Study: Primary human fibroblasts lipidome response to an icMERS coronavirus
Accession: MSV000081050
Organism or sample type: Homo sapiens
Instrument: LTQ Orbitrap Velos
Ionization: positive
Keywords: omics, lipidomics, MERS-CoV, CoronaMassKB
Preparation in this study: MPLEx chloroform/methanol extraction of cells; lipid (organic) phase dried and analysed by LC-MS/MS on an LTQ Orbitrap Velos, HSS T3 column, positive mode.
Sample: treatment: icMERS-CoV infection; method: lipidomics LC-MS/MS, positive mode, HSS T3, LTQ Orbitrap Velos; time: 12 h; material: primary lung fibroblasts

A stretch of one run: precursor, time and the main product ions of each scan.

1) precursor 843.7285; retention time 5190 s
184.0652 100.0
186.0685 3.7
443.5110 3.3
573.7021 2.0
660.4997 2.1
662.8125 3.1
783.8501 5.0
785.2737 5.8
786.0414 2.4
802.0419 2.2
808.7713 4.5
825.9175 43.6

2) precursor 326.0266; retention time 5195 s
132.0341 5.6
140.1726 5.8
156.1283 5.7
165.8697 2.7
177.0921 7.8
181.0213 3.6
183.1215 25.4
194.1586 2.8
199.0098 5.3
207.1310 2.9
211.1667 10.2
218.9378 2.6
224.1118 4.0
228.2026 4.3
235.2138 4.2
236.9714 6.5
239.2720 3.1
241.0405 2.8
251.0558 3.1
262.2368 2.9
263.2624 3.6
265.2107 11.7
265.9815 92.5
267.0090 21.6
270.2564 2.7
279.2865 3.5
281.1995 3.4
282.1523 10.3
284.0780 4.8
285.1187 17.0
290.1823 16.5
291.0941 5.3
293.2548 6.4
294.1932 4.0
308.2372 100.0
309.3570 18.7

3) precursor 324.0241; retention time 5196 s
85.0945 11.5
86.1105 6.7
91.1176 9.2
101.0916 10.1
111.1103 19.6
123.0255 19.0
132.0335 7.4
153.1906 5.8
177.0156 5.8
178.1275 32.1
179.1396 28.7
180.1307 14.2
185.0597 10.3
193.1026 11.8
197.1128 7.3
199.1720 12.4
202.7844 7.0
207.2223 21.4
208.0952 22.4
209.2041 27.5
210.0537 23.6
224.2226 6.4
225.1072 13.0
235.2229 16.8
238.1125 12.0
239.0222 9.4
247.2883 18.6
261.1204 5.7
264.1635 68.0
265.0986 100.0
270.2197 7.6
288.3360 6.4
294.3636 14.3
304.2372 12.5
305.2692 46.0
307.3353 22.1

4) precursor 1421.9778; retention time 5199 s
507.8384 12.2
873.6598 34.8
922.7688 47.7
1061.9144 24.8
1071.3167 7.7
1143.9812 43.6
1234.2332 33.8
1316.5172 29.3
1319.6112 48.7
1360.8380 14.8
1361.6421 44.2
1362.5701 11.6
1403.5928 99.1
1404.4615 100.0

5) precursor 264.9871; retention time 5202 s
207.0029 2.8
221.9927 7.8
222.9768 100.0
223.9780 69.9
224.9789 29.0
247.9723 2.6
264.9868 48.0

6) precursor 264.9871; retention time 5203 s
94.9043 7.9
110.9878 2.7
132.1263 67.9
133.0622 100.0
134.1450 10.1
137.0597 5.3
138.1690 4.0
149.1485 6.9
153.1940 5.9
164.9546 4.9
169.1912 3.4
177.2193 21.9
179.2275 20.4
181.0556 4.9
191.1495 7.8
193.0290 5.0
201.1681 2.0
205.1204 4.5
207.0004 12.6
219.2717 3.0
220.2170 5.0
221.2159 8.6
223.1896 11.8
246.0907 6.0
248.2145 5.6

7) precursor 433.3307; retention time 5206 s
98.9839 100.0
111.0337 5.0
137.9995 6.1
149.0233 64.2
194.0047 5.7
208.9531 12.9
210.9510 16.1
232.7340 6.3
264.9104 6.1
290.8570 7.0
292.0601 5.8
333.0935 5.0
337.8855 5.8
409.3476 5.3
410.6703 5.3
429.7751 5.9

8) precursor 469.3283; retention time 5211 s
102.0970 4.7
143.0708 4.8
150.1000 2.9
157.0938 3.8
170.9375 7.7
181.1062 5.7
189.1485 6.0
194.1876 5.0
278.1971 4.4
295.2940 3.2
296.0441 5.1
300.1463 11.3
324.3989 4.7
329.3244 100.0
330.2529 12.2
337.3962 3.5
351.3590 11.2
365.0309 5.2
367.2609 10.0
372.3251 3.0
373.1677 4.2
384.1091 4.2
385.2744 6.0
391.4156 2.9
407.3167 13.2
409.3138 44.4
410.3236 33.9
411.1435 3.8
415.5096 3.7
424.4482 8.1
427.3154 15.9
429.8761 3.9
433.4449 17.0
451.5189 85.7
452.4726 80.9
460.9891 7.2

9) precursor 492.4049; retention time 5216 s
99.0805 3.5
135.0905 3.4
137.9103 2.8
155.0946 9.3
211.1268 5.5
224.0170 4.9
236.1808 2.6
239.7630 5.8
250.2647 8.9
270.3355 41.9
275.3023 3.6
292.2468 4.3
298.0129 4.5
325.3103 5.8
336.3835 3.5
338.3941 11.6
343.3703 4.5
359.2288 5.2
390.3690 6.6
392.8479 4.4
405.1488 5.7
429.1458 6.5
432.3937 27.1
433.2307 14.4
434.3227 17.7
436.2560 9.1
446.0236 14.5
447.4177 57.1
448.5262 4.1
450.1952 4.9
464.3456 4.5
474.4753 100.0
475.4413 86.2
482.2617 2.7
483.5061 29.6
484.5166 19.9

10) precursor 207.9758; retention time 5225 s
162.0876 1.6
166.0867 5.1
166.1587 2.4
189.1069 1.9
190.1236 2.6
190.1594 2.4
207.9761 100.0

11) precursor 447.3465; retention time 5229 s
83.0872 2.0
85.0692 25.1
99.0674 22.0
141.0631 90.1
149.0027 9.4
167.0895 2.6
288.0029 2.8
289.1256 100.0
307.2244 40.5
431.2097 3.9

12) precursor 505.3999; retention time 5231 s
135.0737 2.9
193.0991 3.6
225.0548 6.1
249.1488 5.5
271.2829 2.4
279.3036 5.4
280.3170 2.5
289.3314 8.3
297.3162 4.4
301.2278 5.1
305.1796 5.4
309.3581 4.2
319.1463 2.7
339.3174 2.3
343.2399 3.7
350.6702 8.8
351.3742 3.0
367.2928 3.7
372.3892 2.5
405.1910 3.1
417.2918 4.7
420.0334 9.7
421.4189 3.5
423.2768 4.0
433.4983 4.5
445.3837 6.4
446.1823 2.5
447.4839 11.7
451.5270 2.7
458.4992 3.8
463.5320 3.5
473.6679 3.5
487.5124 100.0
488.3785 25.5
497.0039 16.9
497.6634 4.3

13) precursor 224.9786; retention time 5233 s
105.0333 1.3
108.9035 1.1
122.9894 0.6
123.0803 0.6
138.0003 5.9
138.9833 0.6
151.1219 0.9
156.0105 0.7
162.0005 3.0
164.9222 2.0
165.1371 0.9
166.9572 15.8
166.9797 1.3
167.1307 0.6
179.0270 3.6
183.0056 1.2
183.1126 4.1
184.9678 0.9
196.9655 2.6
197.0367 0.7
197.0944 0.7
207.1496 1.0
207.1873 1.1
207.9764 1.6
224.9788 100.0

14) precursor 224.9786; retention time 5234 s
109.1011 13.5
110.9785 2.2
112.0066 3.2
123.0882 5.9
125.0985 12.9
127.0894 5.4
140.0928 3.7
155.0902 5.3
159.1772 5.7
163.0520 3.6
164.0061 3.3
165.0997 4.0
166.0891 9.4
168.7920 8.3
179.0529 69.5
180.0058 5.4
182.0662 9.2
182.9393 14.6
184.0150 22.2
189.0927 6.7
197.0757 17.1
207.1155 100.0
208.0264 12.5

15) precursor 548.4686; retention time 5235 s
264.0470 6.6
305.1389 13.8
306.1878 13.5
313.2960 2.9
317.1971 4.3
348.3915 2.7
377.1542 3.8
381.4063 3.8
405.2002 3.3
417.2497 13.3
418.3319 2.9
419.2653 15.2
430.8529 11.3
432.4880 2.5
435.4358 3.7
461.0656 3.3
464.2151 3.4
467.3895 4.0
471.5104 4.1
474.2532 16.5
475.4307 100.0
484.9650 3.2
487.7452 3.7
488.8837 26.5
490.2906 16.3
491.4278 15.3
493.4120 2.8
506.4571 3.1
512.8301 9.6
513.5134 17.6
514.4438 8.3
525.8776 6.5
530.4978 42.0
531.4222 71.3
539.3662 5.4
540.0169 12.1

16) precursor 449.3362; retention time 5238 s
99.1372 17.8
125.0974 3.8
141.0764 37.6
151.0496 11.2
165.1944 11.8
195.0849 3.8
225.0359 4.0
237.1351 4.1
285.1078 3.7
288.3365 10.3
289.3171 19.3
290.2351 46.3
291.1633 66.8
295.3161 4.7
306.7254 7.1
309.3033 15.4
315.9370 10.8
318.2803 5.0
333.9407 3.7
343.1358 6.1
367.1998 8.8
369.3136 5.3
371.3175 4.2
375.7070 6.4
376.3095 5.9
377.3495 4.0
383.9080 7.1
385.6639 8.3
387.4192 5.6
389.2869 24.8
390.2738 5.6
391.3193 34.6
409.4149 4.2
431.4058 100.0
432.2446 13.7
433.2676 6.7

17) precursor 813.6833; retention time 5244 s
184.0794 100.0
184.8681 2.9
249.2099 2.2
525.7933 3.0
530.4502 2.0
535.6453 2.5
557.6838 5.9
559.5578 2.9
571.7005 4.0
588.5742 2.4
630.7219 2.6
699.9717 4.7
713.7348 2.0
726.1024 2.8
728.7695 3.9
753.6874 9.1
754.6724 8.9
755.6671 5.5
756.7410 2.0
795.3020 7.0
795.9223 17.4
796.9683 4.7

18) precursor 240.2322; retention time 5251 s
87.0180 3.0
100.0993 15.2
125.8515 3.5
138.9364 2.1
142.1769 3.8
154.1986 7.0
155.1092 7.1
156.0629 5.7
166.1648 4.7
169.1907 5.5
178.9847 9.1
180.0788 37.0
181.0460 95.2
181.9255 100.0
183.1570 3.8
195.1056 4.2
196.1828 13.0
197.1542 8.3
198.0565 12.9
199.1006 6.7
205.2335 9.5
206.1808 22.1
212.1850 8.8
222.2614 49.6

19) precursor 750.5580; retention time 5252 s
184.0928 100.0
341.0963 25.6
352.4269 11.0
364.2925 98.2
387.4192 77.9
390.4731 77.9
391.6928 11.7
392.3744 72.0
420.3606 29.0
447.4103 13.9
467.2898 29.2
481.4324 16.2
484.1383 14.9
490.7486 14.5
493.5319 32.2
582.6060 33.0
593.8093 15.6
607.5794 28.4
609.8419 10.7
626.7997 94.7
637.6894 11.8
652.6650 27.0
663.7350 18.0
687.1779 18.6
691.5176 18.8
696.1506 13.9
701.5276 10.9
704.7249 10.9
705.4449 14.2
707.7520 12.4
710.3609 30.9
712.4539 22.8
715.9719 11.8
731.9156 12.4
732.8164 54.4
733.8724 29.2

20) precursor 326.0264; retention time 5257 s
222.9935 3.3
223.9780 5.0
224.9788 36.0
266.0053 40.0
266.9893 100.0

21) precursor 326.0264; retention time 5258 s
123.0245 4.8
139.1246 7.0
153.1816 11.1
154.2020 3.6
167.1301 16.6
176.9561 7.9
179.2265 10.7
183.1039 20.6
196.1379 8.0
212.1733 5.0
216.0863 6.2
223.2516 7.5
225.0798 3.4
226.1559 8.9
232.2923 3.4
236.1600 4.1
238.2231 11.8
243.2600 9.1
244.0623 5.6
254.2262 5.5
266.1670 67.3
267.0987 33.1
268.1679 20.3
270.2417 23.7
272.0104 6.7
279.2251 14.7
280.2600 10.9
281.2488 17.9
284.1549 36.4
286.8385 4.7
294.3445 12.6
296.1739 13.7
307.3633 34.4
308.3189 100.0
309.2573 36.8
310.9699 7.2

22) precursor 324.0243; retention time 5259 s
179.0269 3.0
222.9767 23.1
264.0030 43.1
264.9871 100.0

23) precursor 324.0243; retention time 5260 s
149.1770 3.5
152.0553 7.0
169.1535 6.5
179.1838 3.2
180.0274 5.7
184.0880 2.5
187.0101 2.2
191.1114 10.0
197.1243 4.2
205.1075 3.9
212.0116 10.9
222.1202 6.4
229.2010 4.3
234.1804 2.6
242.1390 6.6
249.1857 17.8
250.1918 3.1
263.0992 11.5
264.2047 38.7
265.1239 26.2
266.1079 14.1
278.3428 6.5
281.0613 25.0
286.7515 4.8
291.1799 6.2
292.2672 2.1
295.3136 2.4
296.2648 19.4
305.3597 29.4
306.2413 100.0

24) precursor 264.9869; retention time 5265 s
207.0028 2.8
221.9927 6.6
222.9768 100.0
223.9780 74.0
224.9788 28.4
264.9868 52.9

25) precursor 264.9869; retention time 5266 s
107.0702 4.8
115.0190 2.8
123.0190 3.8
132.0938 58.1
133.1448 64.6
137.1421 3.3
142.9479 3.8
152.9918 4.9
163.1715 4.6
163.9884 3.2
167.1082 2.4
169.1654 4.1
178.0652 2.2
191.1457 6.2
195.0193 8.4
201.1393 2.0
203.0707 6.4
205.1204 11.4
207.2469 4.9
219.1692 2.5
223.0977 5.5
229.2401 6.1
237.2606 10.8
247.2593 100.0
247.9505 5.0

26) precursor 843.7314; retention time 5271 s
183.9843 100.0
315.2586 2.1
545.4682 2.1
587.6128 3.5
621.4336 3.5
661.7225 2.5
727.6376 2.6
755.9716 3.2
758.7831 6.7
759.6685 2.2
782.8603 4.2
783.7458 5.7
784.5446 2.1
785.6096 5.2
808.8853 2.9
821.5251 3.2
825.8564 66.4

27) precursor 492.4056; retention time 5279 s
141.1510 6.8
204.0531 4.2
208.1019 3.5
289.2061 2.3
306.3557 4.6
310.3086 2.1
312.2630 5.4
320.9968 3.5
322.3234 8.0
325.3877 5.7
336.2974 3.0
338.3968 2.1
367.7761 2.4
385.4379 2.8
386.1479 6.8
400.3974 6.7
403.3404 5.3
404.4280 8.5
410.4549 2.1
418.3394 2.4
420.4626 2.5
434.4580 19.9
441.3997 4.5
446.8612 13.8
450.3714 6.0
464.7270 3.7
474.5085 100.0
475.5618 57.7
483.9499 12.3

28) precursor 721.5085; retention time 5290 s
184.0112 38.3
335.3896 6.4
338.0529 9.3
346.1241 7.4
353.2085 8.2
361.1966 13.0
367.7590 7.4
389.3444 10.9
440.4241 6.9
454.5232 8.8
465.6805 11.7
468.4534 7.5
477.5236 7.2
509.5587 8.5
576.5237 10.4
579.4695 18.7
580.7614 10.9
581.5461 13.0
582.7040 6.7
594.6124 9.2
595.5836 10.9
605.5149 8.8
606.8776 11.4
613.6484 9.0
614.3751 6.2
633.2739 19.7
636.4409 36.3
644.6972 7.4
648.6778 9.7
661.5983 17.3
662.5505 9.1
673.7868 6.0
678.5958 23.5
702.8415 6.4
704.0436 100.0
704.7884 11.8

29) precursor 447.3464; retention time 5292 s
83.0170 2.4
85.0458 27.2
99.0628 21.8
140.0200 3.2
141.0625 93.6
148.9598 8.3
289.1608 100.0
307.2239 39.7
429.4226 2.9
431.2527 3.2

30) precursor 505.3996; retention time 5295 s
123.0745 7.5
165.0773 6.6
184.0981 10.7
225.2198 5.3
249.1432 6.3
263.2667 5.8
267.2610 5.8
273.2025 5.4
274.1140 5.6
283.0002 4.3
291.2311 12.7
297.9886 9.2
301.3144 6.5
329.1705 5.2
363.3841 6.4
372.4182 4.2
393.3991 7.1
403.3046 7.9
407.3271 4.7
417.2928 8.6
418.2396 5.3
420.2519 6.6
423.5111 7.3
428.4713 5.4
431.5301 7.1
433.4570 6.2
442.5099 4.4
445.4864 39.5
447.3323 8.8
448.3001 7.4
449.5363 8.0
469.6824 8.2
470.4226 6.8
487.5711 100.0
488.7265 25.0
497.2430 11.8

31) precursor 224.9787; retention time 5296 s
105.0335 1.5
108.9038 1.3
122.9882 0.5
138.0004 6.2
151.1232 0.5
162.0008 2.1
164.9221 1.2
165.1363 0.6
166.9573 17.0
166.9783 0.7
167.1271 0.9
179.0271 4.1
183.0063 1.0
183.1127 4.7
184.9676 1.2
196.9660 3.0
197.0972 0.6
207.1508 0.8
207.1871 0.7
207.9764 1.1
224.9789 100.0

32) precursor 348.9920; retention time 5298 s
130.9672 56.8
145.1697 58.5
151.1390 54.5
179.0311 51.8
288.9825 100.0

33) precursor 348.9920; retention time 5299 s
81.0759 3.2
121.1051 3.9
127.1630 2.8
137.1212 18.0
177.0504 10.4
185.2169 2.3
189.8231 6.5
195.1633 30.3
203.2545 15.8
205.2625 10.5
214.9572 6.5
237.9397 7.6
264.1981 2.2
266.9045 3.1
287.1704 9.3
289.1979 11.4
291.0650 15.7
302.3439 12.7
305.0975 5.3
306.2908 4.7
315.1225 4.1
321.2659 19.7
326.0612 3.6
330.3257 15.4
331.3229 100.0
332.2259 19.1

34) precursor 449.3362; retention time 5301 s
85.0700 19.0
85.9915 16.2
94.9958 4.4
99.0317 14.2
100.0259 4.2
111.1131 4.2
139.1072 4.4
141.1787 31.3
142.1245 40.8
143.1519 15.0
178.9651 11.9
183.0200 4.5
277.2046 5.2
281.1039 6.2
287.8826 7.9
289.1876 17.6
290.1165 34.1
291.1168 35.2
305.7847 4.5
307.2470 4.7
308.3238 12.0
309.2521 14.9
333.3849 4.7
367.3215 9.2
386.2867 7.4
389.4714 13.3
390.1295 6.8
391.1426 23.1
403.1355 7.2
405.3658 7.5
413.4441 19.4
419.9386 6.5
431.4762 100.0
432.3534 6.2
433.2509 10.2
440.9111 16.7

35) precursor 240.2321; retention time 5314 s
83.0891 4.2
86.0855 13.7
99.0695 3.6
100.1376 4.8
104.8544 9.4
112.1487 6.0
125.1024 5.7
138.0912 8.9
141.0100 6.4
151.9941 9.8
158.1578 3.1
166.1044 8.3
167.1841 3.6
168.1083 6.3
169.9789 2.5
180.1060 33.3
181.0210 48.5
182.0482 100.0
183.0585 8.8
194.1192 11.3
197.2025 2.2
198.1396 18.4
205.1148 6.2
223.0914 11.5
224.1043 3.8
234.9453 2.8

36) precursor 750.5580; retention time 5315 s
184.1155 39.9
185.0673 16.5
269.2981 8.4
364.3853 9.9
387.4196 47.6
392.3739 15.1
410.4855 9.8
438.4749 9.1
463.9547 9.5
493.5950 29.4
507.7188 15.8
508.5475 9.1
515.2971 9.8
544.9530 24.3
562.9053 16.9
566.7321 16.9
567.6194 10.1
605.5781 22.6
607.5112 16.4
609.7408 17.7
620.9517 8.4
626.7979 100.0
639.6987 25.0
661.6627 9.6
663.5906 8.0
665.5058 34.9
679.7078 15.9
690.3981 52.3
691.1071 30.2
708.9753 11.8
712.7196 9.7
715.7419 12.0
719.5479 13.3
732.7510 55.5
733.7809 11.1
741.8010 26.0

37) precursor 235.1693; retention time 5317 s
99.1192 3.6
118.0344 100.0
132.1086 3.5
175.1597 3.4
177.1305 4.6
179.1158 3.0
189.2155 4.1
193.0377 14.8
194.0718 2.1
207.1958 2.4
217.1245 22.8
218.1017 2.7

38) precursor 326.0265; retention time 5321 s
222.9936 2.9
223.9778 4.0
224.9786 36.3
266.0052 39.9
266.9892 100.0

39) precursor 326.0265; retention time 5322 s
93.0909 6.3
100.0049 5.7
111.1063 14.5
113.1513 4.0
140.9355 3.2
149.0931 12.1
151.1398 10.2
170.1586 4.3
179.1177 6.0
181.9313 5.6
183.0689 7.4
184.1040 6.7
200.1890 10.3
211.1667 10.0
215.1900 8.5
241.1011 8.6
244.7441 11.5
249.0153 5.2
250.2702 5.4
251.1406 8.4
261.1628 11.7
263.0117 3.5
265.1972 10.6
266.0406 68.8
267.2150 58.4
268.1317 17.6
269.2466 14.6
280.1736 9.2
282.2748 9.9
283.1751 13.0
284.2389 19.1
286.0131 5.8
290.3244 20.1
307.2379 31.6
308.3073 100.0
309.3077 45.8

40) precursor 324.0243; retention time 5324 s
141.0392 8.7
150.1861 12.8
167.0460 12.4
179.0516 23.1
188.1635 3.1
195.1701 6.1
209.0928 5.5
225.2349 15.7
238.1822 10.2
239.3027 3.1
241.2454 3.5
245.1744 6.0
247.3120 3.0
251.1310 7.7
254.1015 4.3
263.2782 24.5
264.1942 51.0
265.1141 45.5
266.2065 12.1
267.1349 5.3
277.7674 3.3
279.2944 2.5
281.9191 7.1
285.1695 7.7
295.1643 5.3
305.3512 64.6
306.3567 100.0
